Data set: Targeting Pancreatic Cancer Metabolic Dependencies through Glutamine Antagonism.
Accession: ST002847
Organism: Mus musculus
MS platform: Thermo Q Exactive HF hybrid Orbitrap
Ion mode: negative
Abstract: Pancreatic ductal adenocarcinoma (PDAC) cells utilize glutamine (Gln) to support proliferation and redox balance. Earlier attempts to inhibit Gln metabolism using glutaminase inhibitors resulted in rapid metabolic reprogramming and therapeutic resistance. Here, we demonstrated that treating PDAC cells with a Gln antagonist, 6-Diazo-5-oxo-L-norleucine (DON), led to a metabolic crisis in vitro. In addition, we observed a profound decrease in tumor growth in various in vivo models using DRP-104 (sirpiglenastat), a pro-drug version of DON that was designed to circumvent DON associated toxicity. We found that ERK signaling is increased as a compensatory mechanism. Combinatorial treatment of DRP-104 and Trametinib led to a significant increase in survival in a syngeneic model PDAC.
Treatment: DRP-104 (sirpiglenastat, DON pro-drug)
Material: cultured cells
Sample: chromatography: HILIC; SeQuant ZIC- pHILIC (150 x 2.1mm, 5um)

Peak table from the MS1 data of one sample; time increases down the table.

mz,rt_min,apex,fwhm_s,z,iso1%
94.9631,21.70,1.0e5,10,-,-
77.9684,21.70,3.1e4,7,-,-
167.0566,21.70,2.9e4,88,-,-
155.9459,21.72,6.8e4,64,-,-
121.8393,21.72,2.7e4,11,-,-
125.8986,21.81,1.4e5,60,-,-
94.9626,21.81,1.2e5,22,-,-
156.9430,21.81,3.4e4,49,-,-
77.9684,21.81,3.1e4,4,-,-
233.9232,21.84,3.5e4,309,-,-
134.8643,21.84,2.8e4,24,-,-
172.9989,21.86,6.6e4,7,-,-
155.9457,21.86,6.0e4,34,-,-
172.9166,21.88,6.0e4,7,-,-
78.9656,21.88,3.3e4,391,-,-
127.9824,21.90,4.8e4,35,-,-
91.0050,21.90,4.7e4,29,-,-
154.9110,21.90,3.2e4,35,-,-
166.0142,21.90,3.1e4,29,-,-
76.9565,21.90,3.1e4,35,-,-
172.9154,21.93,6.7e4,18,-,-
93.0176,21.93,4.1e4,12,-,-
77.9684,21.95,3.4e4,7,-,-
94.9964,21.99,1.2e5,8,-,-
94.9959,22.06,1.2e5,7,-,-
77.9684,22.06,4.3e4,15,-,-
91.0363,22.09,4.8e4,35,-,-
94.9914,22.13,1.7e5,33,-,-
139.0058,22.13,1.0e5,18,-,-
170.0199,22.15,3.9e4,49,-,-
94.9627,22.18,1.0e5,10,-,-
206.0458,22.18,3.9e4,357,-,-
114.9350,22.20,1.7e5,23,-,-
172.9986,22.20,6.6e4,7,-,-
128.0355,22.20,4.0e4,12,-,-
166.0926,22.20,3.1e4,21,-,-
196.9278,22.22,3.2e4,162,-,-
76.9809,22.22,3.1e4,14,-,-
121.8386,22.22,2.7e4,15,-,-
158.9430,22.24,3.5e4,31,-,-
172.9169,22.27,6.4e4,23,-,-
127.9834,22.27,4.6e4,23,-,-
154.9123,22.27,3.0e4,23,-,-
76.9569,22.27,2.9e4,23,-,-
94.9961,22.32,1.3e5,16,-,-
172.9979,22.32,6.8e4,29,-,-
91.0366,22.32,5.2e4,15,-,-
76.9811,22.32,3.3e4,30,-,-
166.0918,22.32,3.3e4,29,-,-
156.9433,22.32,3.2e4,40,-,-
154.9810,22.32,3.2e4,29,-,-
165.0184,22.34,8.5e4,112,-,-
93.0176,22.34,3.9e4,45,-,-
114.9350,22.36,1.5e5,5,-,-
94.9963,22.38,1.2e5,8,-,-
170.0199,22.43,3.4e4,12,-,-
128.0349,22.45,4.9e4,65,-,-
91.0049,22.49,5.1e4,9,-,-
94.9625,22.52,1.2e5,9,-,-
77.9684,22.52,3.9e4,11,-,-
114.9350,22.54,1.8e5,12,-,-
96.9761,22.56,1.5e5,414,-,-
94.9625,22.56,1.2e5,7,-,-
91.0054,22.56,5.1e4,9,-,-
94.9963,22.65,1.3e5,14,-,-
139.0058,22.65,1.1e5,61,-,-
172.9984,22.65,7.0e4,12,-,-
91.0367,22.65,5.2e4,14,-,-
154.9812,22.65,3.2e4,25,-,-
76.9812,22.65,3.2e4,12,-,-
166.0920,22.65,3.1e4,25,-,-
170.0199,22.70,3.6e4,19,-,-
114.9350,22.77,1.7e5,16,-,-
406.9009,22.77,6.6e4,230,-,-
77.9684,22.77,4.5e4,10,-,-
167.0569,22.77,3.1e4,56,-,-
156.9541,22.77,2.6e4,19,-,-
158.9431,22.79,2.9e4,12,-,-
155.9458,22.82,6.2e4,60,-,-
128.0349,22.82,4.4e4,46,-,-
94.9961,22.84,1.3e5,12,-,-
169.0973,22.88,7.6e4,247,-,-
172.9164,22.93,6.8e4,23,-,-
127.9832,22.93,4.7e4,33,-,-
156.9430,22.93,3.5e4,39,-,-
166.0151,22.93,3.3e4,8,-,-
76.9568,22.93,3.2e4,33,-,-
154.9119,22.93,3.1e4,23,-,-
77.9684,22.95,3.7e4,20,-,-
328.9239,22.99,5.4e4,189,-,-
91.0364,22.99,5.1e4,27,-,-
134.9718,22.99,4.5e4,60,-,-
94.9623,23.02,1.1e5,7,-,-
76.9564,23.02,2.7e4,10,-,-
121.8384,23.06,2.6e4,12,-,-
167.0566,23.09,3.3e4,32,-,-
94.9630,23.11,1.1e5,7,-,-
174.9461,23.11,3.0e4,48,-,-
114.9350,23.13,1.6e5,19,-,-
94.9954,23.15,3.5e4,8,-,-
